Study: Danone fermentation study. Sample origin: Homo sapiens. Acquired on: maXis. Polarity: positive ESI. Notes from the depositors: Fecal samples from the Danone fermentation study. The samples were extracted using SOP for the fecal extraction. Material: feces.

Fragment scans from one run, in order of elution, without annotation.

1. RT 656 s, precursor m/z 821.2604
101.0969 [364]; 233.1725 [381]; 447.2979 [448]; 496.3342 [665]; 525.3531 [484]; 554.3734 [344]; 563.3825 [561]; 621.4304 [468]; 679.4641 [468]; 737.5080 [491]; 795.5410 [505]; 817.5427 [351]; 819.5936 [642]; 821.2589 [999].

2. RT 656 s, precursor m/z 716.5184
117.0904 [895]; 157.1253 [527]; 175.1352 [502]; 247.8269 [647]; 267.1771 [969]; 380.2466 [641]; 389.2532 [719]; 409.2723 [760]; 438.2884 [597]; 438.7900 [527]; 447.2939 [902]; 467.3095 [999]; 496.3322 [856]; 525.3538 [719].

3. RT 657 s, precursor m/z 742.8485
81.0300 [210]; 87.0455 [768]; 117.0884 [285]; 215.1465 [204]; 258.1653 [307]; 725.5000 [999]; 725.8328 [620]; 726.1735 [467]; 739.4783 [241]; 739.5067 [257]; 739.5953 [229]; 740.5919 [204]; 741.1951 [238]; 742.8486 [911].

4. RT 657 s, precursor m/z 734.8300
99.0844 [168]; 158.9647 [159]; 257.1626 [183]; 258.1696 [168]; 305.8753 [159]; 408.2561 [188]; 505.3390 [171]; 689.4513 [237]; 731.1620 [388]; 731.4885 [471]; 731.5353 [183]; 731.8343 [376]; 733.1784 [374]; 734.8307 [999].

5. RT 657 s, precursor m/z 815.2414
99.0820 [588]; 117.0909 [963]; 186.1293 [999]; 305.8710 [760]; 331.2058 [458]; 389.2507 [780]; 409.2700 [494]; 467.3062 [536]; 496.3423 [541]; 554.3801 [874]; 679.4548 [447]; 725.8538 [463]; 812.5606 [614]; 812.6065 [473].

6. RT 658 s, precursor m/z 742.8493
87.0443 [812]; 145.0876 [238]; 186.1190 [181]; 235.1676 [192]; 258.1651 [181]; 365.1362 [164]; 401.2341 [246]; 495.3287 [221]; 725.4981 [742]; 725.8383 [999]; 726.1655 [436]; 737.5132 [212]; 739.5057 [283]; 742.8575 [942].

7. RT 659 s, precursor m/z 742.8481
87.0441 [579]; 117.0888 [218]; 255.1557 [174]; 401.2351 [279]; 713.4943 [202]; 725.5037 [528]; 725.8289 [592]; 726.1702 [266]; 726.5012 [250]; 729.5024 [179]; 739.5016 [197]; 739.5922 [305]; 740.8487 [226]; 742.8444 [999].

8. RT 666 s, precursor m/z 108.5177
77.9904 [52]; 86.0098 [139]; 87.0039 [999]; 90.9474 [101]; 94.0141 [148]; 95.0139 [150]; 96.0089 [651]; 97.0109 [49]; 98.0148 [85]; 98.9331 [54]; 98.9476 [54]; 99.9468 [127]; 105.0148 [106]; 106.0138 [68].

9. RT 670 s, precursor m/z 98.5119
77.9999 [45]; 80.9741 [99]; 87.0032 [999]; 87.9938 [40]; 88.0064 [66]; 88.0219 [32]; 88.9514 [35]; 90.9466 [112]; 91.9498 [32]; 95.0107 [55]; 96.0097 [825]; 97.0089 [122].

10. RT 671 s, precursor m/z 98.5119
77.9992 [104]; 86.0019 [39]; 87.0042 [999]; 87.0762 [32]; 90.9472 [132]; 96.0097 [898]; 97.0099 [167].

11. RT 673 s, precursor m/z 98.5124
77.9975 [81]; 80.9712 [32]; 87.0047 [999]; 88.0023 [178]; 90.9463 [34]; 96.0093 [629]; 97.0058 [110].

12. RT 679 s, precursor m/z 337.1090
98.9880 [25]; 250.8781 [29]; 268.8906 [50]; 270.8865 [23]; 288.8907 [15]; 312.8336 [44]; 313.0527 [18]; 313.1635 [17]; 314.8713 [28]; 315.8576 [17]; 330.1920 [18]; 330.8484 [201]; 332.8491 [32]; 337.1044 [999].

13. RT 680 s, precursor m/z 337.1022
98.9840 [34]; 232.8668 [12]; 242.8664 [11]; 250.8754 [15]; 293.8544 [12]; 303.8739 [13]; 311.0571 [23]; 312.8317 [15]; 314.8739 [20]; 322.8379 [13]; 330.8458 [102]; 331.8276 [11]; 332.8528 [13]; 337.1051 [999].

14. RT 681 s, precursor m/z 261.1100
154.9386 [101]; 180.9121 [81]; 190.8561 [101]; 204.9251 [106]; 205.0853 [79]; 215.9920 [64]; 217.9741 [64]; 225.1555 [64]; 228.8154 [74]; 239.2444 [74]; 252.9441 [64]; 256.9381 [121]; 258.9085 [71]; 261.1078 [999].

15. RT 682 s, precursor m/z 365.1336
212.9869 [28]; 279.1160 [33]; 294.9991 [39]; 311.8397 [52]; 318.8610 [37]; 319.3622 [30]; 327.8036 [30]; 333.7764 [34]; 333.8424 [28]; 340.8575 [32]; 342.8349 [34]; 350.8527 [37]; 358.1832 [45]; 365.1359 [999].

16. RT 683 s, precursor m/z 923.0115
245.9391 [59]; 247.9351 [150]; 250.9128 [115]; 265.9458 [56]; 319.9293 [98]; 321.9308 [160]; 433.9437 [61]; 453.9468 [92]; 565.9633 [256]; 677.9778 [320]; 678.9799 [122]; 789.9901 [593]; 790.9896 [68]; 923.0118 [999].

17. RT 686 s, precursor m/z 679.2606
163.0727 [68]; 165.1251 [68]; 337.1041 [810]; 338.0744 [104]; 338.1118 [127]; 365.0346 [84]; 365.1357 [999]; 366.1429 [484]; 382.7651 [73]; 409.8228 [70]; 477.8139 [93]; 518.2744 [124]; 560.8661 [73]; 623.0987 [82].

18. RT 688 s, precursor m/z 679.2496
149.0678 [62]; 312.8404 [64]; 336.1304 [62]; 337.1033 [528]; 338.1088 [124]; 339.1184 [66]; 365.1365 [999]; 366.1426 [128]; 367.1338 [78]; 407.7088 [50]; 479.0897 [62]; 502.3466 [60]; 563.6716 [58]; 636.9976 [47].

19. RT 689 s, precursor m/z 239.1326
89.0588 [35]; 105.0327 [249]; 117.0921 [86]; 163.0740 [999]; 164.0798 [96]; 171.9178 [60]; 173.9957 [33]; 178.9485 [62]; 188.9311 [34]; 196.9692 [50]; 211.9437 [57]; 216.9232 [89]; 230.0058 [35]; 233.9211 [47].

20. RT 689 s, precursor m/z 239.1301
89.0616 [56]; 105.0334 [456]; 117.0883 [61]; 131.9758 [67]; 163.0751 [999]; 164.0789 [336]; 170.9170 [74]; 172.9537 [57]; 188.9258 [64]; 193.9276 [69]; 197.9131 [64]; 211.9407 [148]; 216.9173 [59]; 235.0064 [71].

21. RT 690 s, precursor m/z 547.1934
81.0711 [40]; 149.0613 [81]; 163.0725 [37]; 233.0779 [130]; 262.8893 [40]; 306.8217 [37]; 329.0012 [38]; 337.1058 [999]; 338.1053 [262]; 359.8523 [47]; 399.0770 [37]; 496.3113 [40]; 513.8064 [48]; 519.2532 [51].

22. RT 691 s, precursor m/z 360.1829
105.0317 [112]; 163.0763 [999]; 164.0786 [140]; 285.8912 [42]; 300.9817 [39]; 314.8736 [59]; 332.8841 [34]; 343.1538 [45]; 347.8499 [33].

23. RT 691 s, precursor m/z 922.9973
245.9352 [77]; 247.9317 [238]; 250.9142 [92]; 319.9352 [140]; 321.9311 [173]; 433.9424 [87]; 453.9479 [100]; 545.9493 [67]; 565.9606 [197]; 677.9764 [391]; 678.9727 [111]; 789.9891 [562]; 790.9847 [123]; 923.0106 [999].

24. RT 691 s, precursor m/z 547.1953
105.0343 [34]; 149.0627 [31]; 233.0747 [111]; 320.9869 [45]; 337.1046 [999]; 337.2888 [46]; 338.1085 [144]; 339.1111 [67]; 390.7572 [31]; 411.9325 [37]; 448.8188 [33]; 471.9848 [35]; 490.7338 [53]; 526.9889 [80].

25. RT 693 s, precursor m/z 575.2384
105.0314 [67]; 155.0101 [62]; 261.1080 [339]; 265.2508 [69]; 337.1053 [922]; 338.1056 [114]; 340.1162 [77]; 364.7706 [65]; 365.1363 [999]; 366.1074 [83]; 366.1389 [142]; 394.8004 [73]; 502.7823 [94]; 543.7697 [65].

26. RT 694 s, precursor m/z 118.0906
96.9951 [42]; 107.9483 [144]; 118.0869 [999].

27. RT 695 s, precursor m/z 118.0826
76.9334 [56]; 94.0071 [60]; 118.0856 [999].

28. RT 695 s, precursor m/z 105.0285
77.0382 [999]; 95.0486 [695].

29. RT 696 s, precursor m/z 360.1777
105.0334 [126]; 149.0607 [56]; 163.0751 [999]; 164.0787 [70]; 314.8756 [112].

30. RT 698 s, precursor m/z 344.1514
105.0338 [347]; 163.0755 [999]; 164.0799 [168].

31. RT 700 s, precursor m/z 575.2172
149.0586 [116]; 163.1502 [110]; 259.1412 [123]; 261.1096 [188]; 262.1130 [213]; 280.7257 [133]; 319.8764 [110]; 337.1023 [999]; 338.1042 [294]; 365.1334 [941]; 366.1483 [252]; 407.8149 [120]; 411.9272 [110]; 480.9377 [152].

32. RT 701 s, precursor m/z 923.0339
229.9227 [127]; 245.9335 [162]; 247.9335 [238]; 321.9322 [269]; 339.9356 [160]; 433.9454 [254]; 453.9504 [188]; 454.9313 [116]; 545.9843 [217]; 565.9640 [271]; 677.9804 [681]; 678.9680 [148]; 789.9883 [999]; 790.9842 [214].

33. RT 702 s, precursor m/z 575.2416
149.0609 [182]; 177.9910 [55]; 235.1349 [57]; 261.1116 [371]; 337.1063 [999]; 338.1075 [344]; 347.0200 [55]; 362.3972 [77]; 365.0126 [68]; 365.1357 [824]; 366.1386 [134]; 390.8197 [59]; 399.0714 [55]; 553.3951 [59].

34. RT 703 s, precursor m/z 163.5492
74.9543 [169]; 78.9967 [266]; 91.0527 [201]; 105.0327 [999]; 118.9664 [234]; 119.0044 [306]; 126.9848 [177].

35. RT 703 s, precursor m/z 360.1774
105.0319 [295]; 123.0441 [31]; 149.0601 [37]; 163.0750 [999]; 164.0785 [183]; 165.0825 [35]; 179.0696 [31]; 249.8808 [35]; 285.8963 [56]; 296.8639 [46]; 301.1023 [40]; 318.7400 [34]; 342.8085 [48]; 343.1565 [31].

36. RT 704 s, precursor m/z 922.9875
175.9911 [118]; 229.9217 [105]; 236.9599 [178]; 247.9321 [220]; 248.9175 [133]; 321.9304 [296]; 341.9405 [144]; 342.9191 [104]; 453.9541 [171]; 565.9620 [320]; 677.9809 [643]; 678.9810 [131]; 789.9938 [999]; 791.0024 [207].

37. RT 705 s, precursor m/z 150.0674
77.0371 [54]; 96.0190 [75]; 105.0332 [999]; 106.0356 [56]; 122.0204 [58]; 144.9283 [36]; 148.0125 [56].

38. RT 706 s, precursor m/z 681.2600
77.0403 [46]; 149.0573 [51]; 233.0233 [48]; 337.1055 [639]; 338.0383 [40]; 338.1075 [215]; 365.1375 [999]; 366.0151 [42]; 366.0804 [39]; 366.1362 [443]; 376.9206 [42]; 407.3030 [39]; 543.7015 [40]; 601.1788 [52].

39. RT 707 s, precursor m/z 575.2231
212.9803 [60]; 233.0720 [56]; 257.0718 [72]; 261.1100 [280]; 262.1135 [63]; 324.0285 [66]; 337.1061 [999]; 338.1122 [150]; 344.7624 [47]; 365.1326 [386]; 366.1430 [84]; 367.1365 [54]; 502.7305 [43]; 556.0645 [51].

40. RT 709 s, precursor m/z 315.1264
105.0338 [122]; 149.0598 [999]; 150.0632 [102].

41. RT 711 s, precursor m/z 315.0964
105.0327 [120]; 149.0592 [999]; 150.0635 [129].

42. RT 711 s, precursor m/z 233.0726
105.0348 [884]; 106.0376 [163]; 113.9621 [163]; 144.9933 [156]; 150.9830 [170]; 170.9166 [163]; 179.0019 [326]; 191.0720 [197]; 193.9310 [231]; 209.0645 [999]; 213.9312 [251]; 215.0208 [265]; 218.0749 [183]; 228.9118 [183].

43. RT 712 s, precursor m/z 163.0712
105.0321 [999]; 106.0396 [73]; 113.9650 [112]; 137.9871 [31]; 145.0626 [69]; 159.9715 [47]; 163.0745 [799].

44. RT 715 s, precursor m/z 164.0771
77.0379 [94]; 97.9674 [57]; 105.0085 [53]; 105.0340 [999]; 106.0460 [234]; 119.9759 [97]; 141.9790 [53]; 147.0804 [84]; 164.0761 [371].

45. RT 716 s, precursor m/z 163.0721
104.0374 [23]; 105.0339 [527]; 106.0359 [81]; 106.9009 [22]; 117.0574 [25]; 118.0669 [28]; 127.1129 [26]; 129.0529 [21]; 135.0818 [34]; 139.9808 [117]; 163.0758 [999].

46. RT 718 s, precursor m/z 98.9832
80.9740 [52]; 87.0024 [267]; 90.9472 [66]; 96.0099 [335]; 98.9830 [999].

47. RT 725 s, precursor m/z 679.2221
149.0658 [38]; 337.1039 [544]; 338.1062 [134]; 340.3262 [37]; 365.1368 [999]; 366.1432 [118]; 493.6949 [58]; 494.6850 [55]; 529.9965 [43]; 544.5835 [51]; 554.8177 [43]; 578.9888 [35]; 634.3090 [38]; 659.1451 [47].

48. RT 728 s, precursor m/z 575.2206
154.9378 [67]; 240.9537 [59]; 261.1167 [503]; 265.0064 [59]; 337.1059 [999]; 338.1037 [145]; 344.1481 [81]; 355.0788 [70]; 357.2256 [62]; 365.1343 [845]; 366.1425 [326]; 384.7694 [92]; 464.0196 [100]; 534.9883 [73].

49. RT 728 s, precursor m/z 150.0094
99.0033 [38]; 104.0068 [39]; 105.0328 [999]; 122.0177 [34]; 126.9722 [51]; 128.0200 [36]; 131.0773 [50]; 140.9482 [32]; 144.9839 [41]; 145.9845 [41]; 150.0131 [191].

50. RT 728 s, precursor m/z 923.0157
229.9230 [105]; 245.9323 [81]; 246.9218 [64]; 247.9281 [171]; 250.9120 [108]; 321.9256 [205]; 453.9543 [65]; 454.9266 [66]; 565.9667 [213]; 657.9742 [69]; 677.9791 [452]; 789.9888 [645]; 790.9888 [111]; 923.0126 [999].

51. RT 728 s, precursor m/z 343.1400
105.0335 [477]; 158.9951 [30]; 163.0750 [999]; 164.0799 [127]; 239.0947 [32]; 264.0535 [42]; 283.0148 [32]; 308.3783 [32]; 322.8160 [38].

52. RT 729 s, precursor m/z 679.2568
337.0627 [59]; 337.1036 [504]; 338.1024 [92]; 364.0060 [37]; 365.1362 [999]; 366.1437 [179]; 367.1384 [78]; 482.9012 [39]; 562.9557 [33]; 596.8247 [34]; 596.9235 [31]; 623.8000 [37].

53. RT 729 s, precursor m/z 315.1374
105.0337 [122]; 149.0596 [999]; 150.0622 [111].

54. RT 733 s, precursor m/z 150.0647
95.0501 [104]; 103.0556 [36]; 105.0325 [999]; 106.0340 [85]; 108.0446 [38]; 121.0278 [64]; 122.0208 [31]; 127.0283 [64]; 140.9491 [48]; 148.1398 [136]; 150.0619 [371].

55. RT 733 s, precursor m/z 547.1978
233.0771 [143]; 337.1049 [999]; 338.1104 [153]; 340.1200 [33].

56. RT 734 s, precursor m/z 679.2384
337.1033 [445]; 338.1075 [138]; 365.1351 [999]; 366.1446 [237]; 367.1395 [59]; 467.0192 [31].

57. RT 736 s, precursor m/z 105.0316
77.0387 [103]; 95.0500 [40]; 105.0326 [999].

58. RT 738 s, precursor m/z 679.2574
163.0741 [36]; 253.0179 [37]; 316.8817 [33]; 337.1052 [439]; 338.1013 [85]; 339.1099 [33]; 365.1354 [999]; 366.1377 [201]; 596.8657 [37].

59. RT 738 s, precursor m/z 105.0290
77.0363 [400]; 95.0481 [999].

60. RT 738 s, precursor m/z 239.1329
98.9823 [78]; 105.0343 [468]; 106.0356 [148]; 108.9598 [105]; 117.0902 [99]; 149.0528 [78]; 163.0748 [999]; 164.0840 [110]; 191.9258 [93]; 211.9381 [343]; 214.9382 [96]; 215.9349 [99]; 216.9243 [131]; 217.0031 [81].

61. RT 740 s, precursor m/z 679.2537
105.0364 [41]; 149.0589 [43]; 315.0654 [34]; 337.0546 [47]; 337.1077 [503]; 338.1045 [124]; 365.1372 [999]; 366.1389 [161]; 367.1410 [40]; 368.1405 [44]; 467.0171 [38].

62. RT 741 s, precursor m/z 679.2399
337.0663 [47]; 337.1065 [381]; 338.1085 [142]; 365.1346 [999]; 366.1355 [103].

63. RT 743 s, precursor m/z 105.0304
77.0385 [140]; 78.0451 [55]; 95.0495 [129]; 105.0340 [999].

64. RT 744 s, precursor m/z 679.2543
136.0744 [37]; 238.8872 [37]; 243.0968 [63]; 337.0626 [44]; 337.1032 [498]; 338.1051 [171]; 339.1170 [39]; 365.1361 [999]; 366.1426 [114]; 367.1409 [39]; 382.8382 [41]; 487.0988 [44]; 588.0836 [36]; 658.7864 [38].

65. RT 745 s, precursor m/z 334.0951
105.0323 [80]; 149.0598 [999]; 150.0642 [101].

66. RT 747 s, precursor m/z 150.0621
91.0502 [52]; 105.0064 [72]; 105.0320 [795]; 106.0390 [296]; 132.0027 [45]; 140.9494 [89]; 146.9568 [60]; 150.0629 [999].

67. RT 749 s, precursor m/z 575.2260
165.0926 [67]; 260.2275 [80]; 261.1126 [416]; 331.7789 [71]; 337.1035 [926]; 338.1133 [114]; 346.9031 [69]; 358.0811 [67]; 365.1354 [999]; 366.1390 [196]; 385.0114 [88]; 410.9898 [105]; 516.1315 [86]; 561.5186 [69].

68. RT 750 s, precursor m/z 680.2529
337.1034 [421]; 338.1062 [57]; 365.1345 [999]; 366.1367 [184]; 367.1407 [34].

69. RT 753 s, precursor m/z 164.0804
77.0419 [56]; 105.0331 [999]; 106.0412 [62]; 107.0252 [51]; 119.0824 [56]; 139.9839 [49]; 145.0193 [208]; 149.0538 [69].

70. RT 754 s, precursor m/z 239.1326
77.0353 [64]; 105.0329 [283]; 111.0789 [56]; 149.0928 [52]; 163.0753 [999]; 164.0846 [120]; 166.9825 [46]; 168.9957 [64]; 172.9485 [52]; 177.0918 [58]; 195.0493 [70]; 198.0397 [52]; 211.9394 [169]; 227.0229 [70].

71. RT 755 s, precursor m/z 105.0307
77.0389 [191]; 95.0346 [61]; 95.0490 [135]; 105.0338 [999].

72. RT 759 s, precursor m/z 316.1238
105.0331 [122]; 149.0591 [999]; 150.0625 [115].

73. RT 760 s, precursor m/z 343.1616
105.0325 [295]; 149.0617 [48]; 163.0753 [999]; 164.0782 [181].

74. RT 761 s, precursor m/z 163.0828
102.9572 [57]; 105.0130 [85]; 105.0351 [999]; 106.0365 [66]; 117.0556 [55]; 134.9608 [88]; 134.9797 [71]; 139.9857 [118]; 145.0980 [63]; 146.9388 [71].

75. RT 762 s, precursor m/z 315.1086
105.0327 [107]; 149.0596 [999]; 150.0646 [131].

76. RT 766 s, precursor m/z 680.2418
210.8348 [32]; 337.1033 [506]; 338.1098 [147]; 365.1378 [999]; 366.1424 [192]; 367.1427 [38]; 380.8937 [34]; 436.9186 [32].

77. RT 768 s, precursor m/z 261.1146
97.0659 [846]; 159.0088 [692]; 171.9185 [435]; 199.1329 [999]; 205.0399 [615]; 207.1374 [538]; 209.1385 [564]; 237.9491 [538]; 245.9839 [564].

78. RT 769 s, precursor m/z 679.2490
337.1048 [386]; 338.1087 [130]; 365.1359 [999]; 366.1361 [219]; 367.1360 [73]; 391.0854 [59]; 392.0467 [32]; 489.9862 [34].

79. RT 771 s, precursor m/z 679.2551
149.0572 [56]; 337.1055 [572]; 338.1098 [109]; 365.1357 [999]; 366.1396 [138]; 367.1370 [94].

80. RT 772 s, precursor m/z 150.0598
80.9477 [46]; 95.0490 [80]; 105.0333 [999]; 108.9898 [32]; 109.0349 [55]; 122.0183 [33]; 126.9752 [39]; 132.0061 [102]; 147.0102 [32]; 150.0622 [598].

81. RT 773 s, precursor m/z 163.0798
97.0294 [63]; 98.0610 [69]; 105.0334 [999]; 124.0203 [45]; 134.9520 [69]; 138.9807 [85]; 139.9799 [45]; 142.0151 [69]; 145.9891 [58]; 160.0215 [95].

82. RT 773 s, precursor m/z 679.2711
337.1033 [431]; 338.1087 [174]; 365.0681 [41]; 365.1364 [999]; 366.0943 [47]; 366.1409 [172]; 367.1404 [32].

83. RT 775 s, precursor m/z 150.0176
77.0402 [49]; 105.0341 [999]; 106.0362 [108]; 130.9995 [60]; 133.0531 [91]; 147.0376 [66]; 150.0172 [139].

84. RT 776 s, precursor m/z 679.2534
337.1058 [449]; 338.1103 [102]; 365.1352 [999]; 366.1378 [167].

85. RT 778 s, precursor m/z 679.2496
337.1039 [445]; 338.1012 [87]; 339.1198 [37]; 365.0617 [50]; 365.1333 [999]; 366.1391 [235]; 449.2254 [30]; 605.7232 [37].

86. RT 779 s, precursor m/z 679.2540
308.8203 [36]; 337.1064 [493]; 338.1102 [127]; 365.1353 [999]; 366.1421 [196]; 483.5202 [44].

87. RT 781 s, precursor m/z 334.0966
105.0343 [101]; 149.0597 [999]; 150.0657 [84]; 151.0676 [36].
